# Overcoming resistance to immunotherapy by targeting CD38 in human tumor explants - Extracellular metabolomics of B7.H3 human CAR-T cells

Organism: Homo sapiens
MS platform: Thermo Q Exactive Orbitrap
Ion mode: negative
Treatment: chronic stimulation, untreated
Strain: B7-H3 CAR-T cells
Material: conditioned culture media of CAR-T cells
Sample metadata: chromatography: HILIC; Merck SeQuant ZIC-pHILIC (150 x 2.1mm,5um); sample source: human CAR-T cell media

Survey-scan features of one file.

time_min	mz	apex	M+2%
9.76	104.035	3.6e7	1
9.76	129.019	2.4e7	1
9.76	74.025	1.3e7	-
9.76	87.009	8.5e6	-
9.76	247.045	3.1e6	-
9.80	391.032	3.2e6	-
9.82	196.072	5.8e6	-
9.84	229.082	3.8e6	-
9.86	315.080	8.3e6	2
9.86	168.027	6.4e6	-
9.88	146.046	3.5e8	1
9.88	128.035	5.0e7	1
9.88	102.056	1.9e7	-
9.88	152.059	8.0e6	-
9.88	174.040	6.9e6	-
9.90	174.088	4.5e6	-
9.92	131.082	5.2e6	-
9.92	267.011	4.9e6	9
10.05	132.030	1.5e8	1
10.05	115.003	4.4e6	-
10.05	287.049	4.4e6	4
10.07	89.024	1.4e7	-
10.07	137.040	7.6e6	-
10.07	88.040	4.2e6	-
10.07	154.012	3.2e6	-
10.09	75.009	6.8e6	-
10.13	364.069	7.9e6	3
10.13	435.077	6.3e6	4
10.15	94.980	2.0e7	-
10.15	337.105	1.0e7	2
10.19	277.056	1.0e7	2
10.19	165.059	3.3e6	-
10.26	164.056	5.9e7	-
10.28	274.104	3.9e6	-
10.30	174.040	3.0e6	-
10.34	117.019	3.8e7	1
10.36	87.009	1.4e7	-
10.36	260.023	5.1e6	5
10.38	99.009	4.5e6	-
10.46	427.053	3.0e7	4
10.46	426.057	6.9e6	-
10.48	409.042	7.2e7	3
10.48	391.032	5.3e7	3
10.48	408.046	1.8e7	-
10.48	455.084	1.8e7	4
10.48	390.036	1.3e7	-
10.48	85.029	4.6e6	-
10.48	454.088	4.5e6	-
10.49	383.046	2.0e7	-
10.51	209.030	2.9e7	2
10.51	401.057	2.1e7	4
10.51	419.067	8.6e6	4
10.53	191.019	1.2e8	1
10.53	147.030	8.5e7	1
10.53	129.019	6.9e7	1
10.53	87.009	2.6e7	1
10.53	89.024	1.2e7	-
10.55	111.008	1.2e7	-
10.57	101.024	2.5e7	-
10.57	94.980	2.2e7	-
10.57	165.040	7.5e6	-
10.57	99.009	7.1e6	-
10.59	239.016	1.2e8	9
10.59	260.998	4.1e6	10
10.61	96.969	1.5e7	-
10.61	120.012	9.2e6	5
10.61	163.024	4.9e6	-
10.63	425.037	5.3e6	-
10.65	407.027	9.5e6	-
10.65	207.014	4.8e6	-
10.67	78.959	2.1e7	-
10.67	336.993	7.2e6	8
10.67	307.007	5.3e6	-
10.69	288.996	1.2e7	3
10.73	78.959	4.8e7	-
10.74	96.969	3.9e8	1
10.74	194.946	3.2e8	2
10.74	176.936	2.5e8	1
10.74	292.923	6.0e7	2
10.74	414.845	2.0e7	2
10.74	512.822	1.3e7	4
10.74	314.905	8.1e6	-
10.74	390.900	7.2e6	-
10.74	412.882	5.8e6	-
10.76	158.925	1.6e7	-
10.76	254.913	1.4e7	-
10.76	174.947	1.3e7	-
10.76	334.879	1.0e7	-
10.76	105.019	6.4e6	-
10.78	96.969	4.0e8	1
10.78	236.902	7.6e6	-
10.80	128.035	1.6e7	-
10.80	216.928	6.8e6	-
10.80	398.886	3.6e6	-
10.82	259.022	3.3e6	-
10.84	115.003	6.5e6	-
10.88	177.004	3.7e6	-
10.88	277.032	3.5e6	-
10.88	377.016	3.3e6	-
10.90	133.014	9.8e7	1
10.90	275.021	6.9e6	-
10.90	319.011	5.2e6	-
10.92	115.003	1.3e7	-
10.92	161.045	1.0e7	1
10.92	333.026	3.7e6	-
10.94	179.056	1.1e8	1
10.94	105.019	1.6e7	-
10.94	147.030	4.5e6	-
10.96	365.053	4.9e6	-
10.96	135.030	4.0e6	-
11.03	101.024	8.4e6	-
11.05	433.133	7.1e6	3
11.09	335.157	5.2e7	2
11.09	245.125	1.0e7	-
11.09	173.104	8.2e6	-
11.09	136.033	5.2e6	-
11.11	407.027	4.5e6	3
11.13	393.011	4.2e6	-
11.13	272.040	3.4e6	-
11.15	89.024	1.0e7	-
11.21	423.022	2.6e8	4
11.21	135.030	2.5e8	1
11.21	422.026	6.1e7	-
11.23	207.014	5.5e7	2
11.24	101.024	7.5e6	-
11.34	89.024	8.9e6	-
11.40	89.024	8.2e6	-
11.42	94.980	1.6e7	-
11.44	259.022	5.7e6	-
11.44	105.019	3.2e6	-
11.50	205.035	4.2e6	-
11.52	423.022	9.8e7	-
11.52	96.969	4.9e7	-
11.52	422.026	2.4e7	-
11.52	194.946	1.2e7	-
11.52	176.935	1.2e7	-
11.52	425.037	9.2e6	-
11.52	407.027	8.1e6	-
11.52	133.014	7.4e6	-
11.52	78.959	5.8e6	-
11.52	393.010	4.6e6	-
11.52	379.032	3.5e6	-
11.53	335.042	3.9e6	-
11.55	101.024	6.3e6	-
11.55	260.040	3.9e6	-
11.57	455.084	4.8e6	5
11.57	219.562	3.0e6	-
11.59	440.132	3.7e6	3
11.63	89.024	7.8e6	-
11.65	118.998	8.3e6	1
11.69	94.980	1.6e7	-
11.77	307.151	3.4e6	-
11.87	199.969	8.7e6	9
11.87	313.004	5.9e6	3
11.89	165.040	8.0e6	-
11.89	209.030	4.4e6	2
11.91	94.980	1.6e7	-
11.91	88.988	1.0e7	-
11.95	88.988	5.2e7	-
12.01	101.024	4.6e6	-
12.03	88.988	7.7e7	-
12.03	94.980	1.6e7	-
12.03	288.949	1.3e7	-
12.03	210.972	9.5e6	3
12.03	220.939	4.9e6	5
12.03	287.953	3.2e6	-
12.06	96.969	3.0e6	-
12.08	96.960	1.1e7	-
12.08	270.938	3.5e6	-
12.16	89.024	6.7e6	-
12.16	174.937	4.9e6	-
12.16	101.024	4.6e6	-
12.18	216.909	8.7e6	-
12.20	194.927	7.5e7	9
12.20	118.942	3.4e6	-
12.22	96.960	1.4e8	7
12.22	101.024	4.2e6	-
12.26	173.009	1.6e7	2
12.26	129.019	9.7e6	1
12.28	191.019	1.9e8	1
12.28	111.008	1.4e7	1
12.28	294.993	8.8e6	4
12.28	128.035	4.8e6	-
12.32	101.024	4.8e6	-
12.42	216.981	8.8e6	4
12.48	89.024	5.8e6	-
12.52	131.082	1.9e7	-
13.13	116.983	2.3e7	1
13.36	89.024	4.8e6	-
13.38	94.980	1.6e7	-
13.42	189.004	7.2e6	1
13.46	319.063	3.4e6	2
13.52	145.098	7.1e7	-
13.81	101.024	3.1e6	-
13.98	174.101	4.3e6	-
13.98	195.086	3.9e6	-
14.00	173.104	3.3e8	-
14.00	131.082	7.2e7	-
14.00	132.086	3.7e6	-
14.04	521.326	1.8e7	4
14.04	347.216	1.5e7	2
14.04	695.441	8.3e6	7
14.04	156.077	7.9e6	-
14.10	89.024	3.1e6	-
14.16	369.198	5.3e6	-
14.23	94.980	1.8e7	-
14.27	172.958	1.1e7	-
14.33	154.947	3.4e6	-
14.74	194.905	1.6e7	-
14.80	272.883	5.9e6	-
14.99	94.980	1.4e7	-
15.03	112.937	1.2e7	-
15.19	89.024	3.2e6	-
15.49	254.981	3.4e6	4
16.24	94.980	1.4e7	-
16.57	94.980	1.3e7	-
17.17	94.981	1.2e7	-
17.19	172.958	6.6e6	-
17.27	100.985	4.6e6	-
17.36	94.980	1.2e7	-
17.40	80.012	5.7e6	-
17.63	162.960	2.8e8	-
17.63	268.924	1.1e8	-
17.63	188.939	7.5e7	-
17.63	312.913	3.5e7	-
17.63	206.949	2.4e7	-
17.63	791.741	1.9e7	-
17.63	348.387	1.1e7	-
17.63	368.383	9.4e6	-
17.63	613.299	6.1e6	-
17.63	772.247	4.9e6	-
17.63	758.756	4.6e6	-
17.63	230.935	4.2e6	-
17.63	164.964	3.1e6	-
17.65	334.895	2.3e8	-
17.65	294.903	1.5e8	-
17.65	440.860	1.1e8	3
17.65	122.967	7.1e7	1
17.65	506.831	6.6e7	-
17.65	453.849	1.3e7	-
17.65	401.369	9.7e6	-
17.65	754.085	8.6e6	-
17.65	860.049	6.6e6	-
17.65	480.852	5.8e6	-
17.65	686.278	5.7e6	-
17.65	336.900	4.9e6	-
17.65	560.316	4.8e6	-
17.65	246.942	4.7e6	-
17.65	864.719	4.4e6	-
17.65	970.684	3.9e6	-
17.65	789.740	3.6e6	-
17.67	400.867	3.0e8	2
17.67	718.762	4.6e7	-
17.67	632.793	3.5e7	-
17.67	559.814	3.0e7	-
17.67	738.758	2.8e7	-
17.67	844.724	1.5e7	-
17.67	802.738	9.4e6	-
17.67	613.800	7.8e6	-
17.67	654.788	7.2e6	-
17.67	838.059	6.6e6	-
17.67	732.093	6.5e6	-
17.67	895.370	5.5e6	-
17.67	873.380	4.9e6	-
17.67	983.674	4.9e6	-
17.69	771.745	2.4e7	-
17.69	908.707	9.6e6	-
17.69	950.689	8.2e6	-
17.69	666.280	7.1e6	-
17.69	719.264	6.9e6	-
17.69	739.259	5.3e6	-
17.69	696.772	4.7e6	-
17.69	792.243	4.3e6	-
17.69	760.755	3.6e6	-
17.71	579.810	1.7e7	-
17.71	314.899	1.2e7	-
17.71	96.988	6.9e6	-
17.71	825.228	3.2e6	-
17.73	347.885	1.2e8	-
17.73	367.881	1.1e8	-
17.73	612.797	8.9e7	-
17.73	100.985	6.4e7	1
17.73	824.726	6.1e7	4
17.73	930.690	3.3e7	-
17.73	140.978	2.6e7	-
17.73	897.705	1.2e7	-
17.73	80.012	1.1e7	-
17.73	335.899	8.6e6	-
17.73	789.406	8.0e6	-
17.73	295.906	6.4e6	-
17.73	484.849	6.1e6	-
17.73	633.295	5.4e6	-
17.73	163.963	3.7e6	-
17.75	228.931	2.8e8	-
17.75	546.823	4.5e7	-
17.75	665.779	4.0e7	2
17.75	685.776	3.5e7	-
17.75	877.710	1.2e7	-
17.75	652.789	8.2e6	-
17.75	767.415	6.5e6	-
17.75	944.024	3.5e6	-
17.79	184.967	2.6e7	-
17.79	526.827	7.9e6	-
17.79	272.921	7.2e6	-
17.79	683.441	6.3e6	-
17.79	707.771	3.2e6	-
17.81	166.957	3.1e7	-
17.81	144.975	1.9e7	-
17.81	80.012	1.0e7	-
17.81	229.935	6.7e6	-
17.82	202.952	1.1e7	-
17.82	507.834	4.5e6	-
17.84	145.983	4.8e6	-
17.94	693.763	4.5e6	-
17.94	726.749	4.0e6	-
17.96	620.784	5.4e6	-
17.96	673.768	4.9e6	-
17.96	640.780	4.2e6	-
17.96	567.801	3.9e6	-
17.96	746.745	3.6e6	-
17.98	408.854	1.8e7	-
17.98	375.868	1.3e7	-
17.98	840.702	5.8e6	11
17.98	734.736	5.0e6	-
17.98	946.666	3.5e6	16
18.00	355.872	1.5e7	-
18.00	522.805	1.3e7	8
18.00	628.771	1.1e7	6
18.00	562.798	8.1e6	10
18.02	456.834	2.1e7	8
18.03	350.870	4.3e7	6
18.03	416.841	4.2e7	5
18.03	644.745	5.1e6	13
18.03	578.772	4.3e6	18
18.03	383.855	3.7e6	-
18.05	310.877	4.9e7	6
18.05	100.985	3.9e7	-
18.05	144.975	7.5e6	-
18.05	363.859	5.5e6	-
18.05	284.898	5.1e6	-
18.07	244.905	6.0e7	8
18.07	178.934	3.4e7	8
18.07	472.807	1.0e7	17
18.07	538.779	7.3e6	19
18.07	424.828	4.9e6	-
18.09	204.913	5.1e7	7
18.09	432.815	2.0e7	11
18.09	554.754	4.1e6	23
18.11	326.851	2.4e7	14
18.11	366.844	2.0e7	13
18.11	138.941	1.5e7	-
18.11	182.931	1.2e7	7
18.11	488.781	4.9e6	21
18.11	156.952	3.3e6	-
18.13	448.789	8.7e6	20
18.15	260.879	2.6e7	14
18.15	200.941	4.7e6	-
18.17	220.887	3.1e7	14
18.17	342.825	1.0e7	19
18.17	139.975	9.1e6	-
18.17	382.817	8.4e6	20
18.17	464.763	3.8e6	-
18.17	194.907	3.5e6	-
18.23	116.959	2.2e7	8
18.23	276.853	8.7e6	18
18.23	160.949	8.0e6	-
18.23	198.905	4.0e6	-
18.25	94.980	1.2e7	-
18.25	236.861	7.5e6	22
18.25	95.985	6.5e6	-
18.46	94.980	1.2e7	-
18.60	94.980	1.2e7	-
18.60	100.985	7.9e6	-
18.66	94.981	1.2e7	-
